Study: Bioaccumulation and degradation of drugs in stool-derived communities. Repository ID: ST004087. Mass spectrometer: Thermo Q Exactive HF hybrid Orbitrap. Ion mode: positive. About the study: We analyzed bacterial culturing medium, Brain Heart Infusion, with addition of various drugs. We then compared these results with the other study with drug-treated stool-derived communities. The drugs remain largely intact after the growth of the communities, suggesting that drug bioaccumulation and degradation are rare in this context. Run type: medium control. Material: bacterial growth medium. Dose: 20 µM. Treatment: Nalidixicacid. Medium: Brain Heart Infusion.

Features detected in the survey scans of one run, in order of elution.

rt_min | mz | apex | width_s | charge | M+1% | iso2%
2.88 | 313.697 | 5.8e5 | 2 | - | - | -
2.88 | 275.184 | 5.3e5 | 2 | - | - | -
2.88 | 318.677 | 4.8e5 | 4 | - | - | -
2.88 | 278.676 | 4.8e5 | 2 | - | - | -
2.88 | 586.283 | 4.4e5 | 3 | - | - | -
2.88 | 366.133 | 4.4e5 | 2 | - | - | -
2.88 | 499.299 | 4.3e5 | 3 | - | - | -
2.88 | 68.547 | 3.7e5 | 2 | - | - | -
2.88 | 280.165 | 3.6e5 | 2 | - | - | -
2.89 | 679.353 | 4.0e6 | 2 | 1 | 40 | -
2.89 | 549.303 | 3.5e6 | 2 | 1 | 33 | -
2.89 | 360.687 | 2.6e6 | 3 | 2 | 39 | -
2.89 | 422.250 | 2.0e6 | 2 | 1 | 22 | -
2.89 | 374.240 | 1.9e6 | 7 | - | - | -
2.89 | 462.220 | 1.1e6 | 2 | - | - | -
2.89 | 546.240 | 1.0e6 | 2 | - | - | -
2.89 | 412.219 | 9.1e5 | 2 | - | - | -
2.89 | 521.277 | 8.5e5 | 2 | 2 | 64 | -
2.89 | 476.161 | 8.0e5 | 2 | - | - | -
2.89 | 764.365 | 7.0e5 | 2 | - | - | -
2.89 | 547.290 | 6.8e5 | 3 | - | - | -
2.89 | 612.372 | 5.7e5 | 3 | - | - | -
2.89 | 61.545 | 5.7e5 | 3 | - | - | -
2.89 | 548.293 | 5.6e5 | 2 | - | - | -
2.89 | 224.623 | 5.6e5 | 2 | - | - | -
2.89 | 522.266 | 5.2e5 | 3 | - | - | -
2.89 | 229.155 | 5.0e5 | 2 | - | - | -
2.89 | 224.139 | 4.4e5 | 3 | - | - | -
2.89 | 61.546 | 3.6e5 | 3 | - | - | -
2.89 | 223.075 | 3.6e5 | 3 | - | - | -
2.89 | 331.209 | 3.4e6 | 3 | 1 | 15 | -
2.89 | 382.686 | 2.2e6 | 2 | 2 | 32 | -
2.89 | 348.140 | 2.2e6 | 2 | 1 | 12 | -
2.89 | 180.087 | 2.2e6 | 3 | - | - | -
2.89 | 345.177 | 1.9e6 | 2 | 1 | 19 | -
2.89 | 402.246 | 1.9e6 | 4 | 1 | 23 | -
2.89 | 275.155 | 1.6e6 | 2 | 2 | 40 | -
2.89 | 388.256 | 1.2e6 | 6 | - | - | -
2.89 | 472.290 | 1.2e6 | 4 | - | - | -
2.89 | 312.167 | 1.2e6 | 2 | - | - | -
2.89 | 413.763 | 1.0e6 | 2 | - | - | -
2.89 | 188.139 | 1.0e6 | 2 | - | - | -
2.89 | 225.123 | 8.2e5 | 2 | - | - | -
2.89 | 455.225 | 7.5e5 | 4 | - | - | -
2.89 | 257.161 | 7.1e5 | 2 | - | - | -
2.89 | 386.204 | 7.1e5 | 3 | - | - | -
2.89 | 406.182 | 6.4e5 | 3 | - | - | -
2.89 | 802.446 | 6.1e5 | 3 | - | - | -
2.89 | 370.172 | 6.0e5 | 3 | - | - | -
2.89 | 323.145 | 5.7e5 | 4 | - | - | -
2.89 | 621.819 | 5.3e5 | 2 | - | - | -
2.89 | 295.096 | 5.3e5 | 3 | - | - | -
2.89 | 363.201 | 4.8e5 | 2 | - | - | -
2.89 | 700.326 | 4.0e5 | 4 | - | - | -
2.89 | 437.214 | 3.9e5 | 2 | - | - | -
2.89 | 240.097 | 3.7e5 | 3 | - | - | -
2.89 | 729.030 | 3.4e5 | 2 | - | - | -
2.90 | 205.082 | 4.5e6 | 4 | 1 | 7 | -
2.90 | 90.055 | 4.4e6 | 10 | - | - | -
2.90 | 338.182 | 3.5e6 | 2 | 1 | 19 | -
2.90 | 328.106 | 3.3e6 | 2 | 1 | 14 | -
2.90 | 259.140 | 3.2e6 | 4 | - | - | -
2.90 | 373.172 | 3.2e6 | 2 | 1 | 21 | -
2.90 | 163.071 | 3.1e6 | 2 | - | - | -
2.90 | 74.024 | 2.2e6 | 2 | - | - | -
2.90 | 201.087 | 2.0e6 | 2 | - | - | -
2.90 | 490.215 | 1.3e6 | 3 | 1 | 21 | -
2.90 | 631.276 | 1.2e6 | 2 | 1 | 33 | -
2.90 | 485.772 | 8.9e5 | 2 | 2 | 40 | -
2.90 | 504.248 | 8.9e5 | 2 | - | - | -
2.90 | 523.225 | 7.4e5 | 2 | - | - | -
2.90 | 489.277 | 7.4e5 | 2 | 2 | 70 | -
2.90 | 187.071 | 7.3e5 | 3 | - | - | -
2.90 | 545.256 | 7.1e5 | 2 | - | - | -
2.90 | 368.698 | 6.5e5 | 2 | - | - | -
2.90 | 265.195 | 5.8e5 | 3 | - | - | -
2.90 | 339.140 | 5.6e5 | 3 | - | - | -
2.90 | 275.135 | 4.8e5 | 5 | - | - | -
2.90 | 581.815 | 4.5e5 | 2 | - | - | -
2.90 | 263.635 | 4.5e5 | 3 | - | - | -
2.90 | 350.156 | 4.2e5 | 2 | - | - | -
2.90 | 543.819 | 4.0e5 | 2 | - | - | -
2.90 | 359.156 | 3.8e5 | 4 | - | - | -
2.91 | 310.176 | 3.9e6 | 2 | 1 | 15 | -
2.91 | 178.071 | 3.1e6 | 3 | - | - | -
2.91 | 405.711 | 1.4e6 | 2 | - | - | -
2.91 | 208.082 | 1.0e6 | 2 | - | - | -
2.91 | 306.130 | 8.7e5 | 3 | - | - | -
2.91 | 304.652 | 8.1e5 | 2 | - | - | -
2.91 | 389.215 | 6.2e5 | 6 | - | - | -
2.91 | 191.066 | 5.9e5 | 2 | - | - | -
2.91 | 388.183 | 5.2e5 | 3 | - | - | -
2.91 | 222.097 | 5.1e5 | 2 | - | - | -
2.91 | 449.188 | 5.1e5 | 3 | - | - | -
2.91 | 392.166 | 4.3e5 | 2 | - | - | -
2.91 | 306.689 | 4.2e5 | 2 | - | - | -
2.91 | 132.066 | 3.5e5 | 2 | - | - | -
2.91 | 235.093 | 4.5e6 | 2 | 1 | 9 | -
2.91 | 282.118 | 3.5e6 | 2 | - | - | -
2.91 | 324.059 | 3.2e6 | 2 | - | - | -
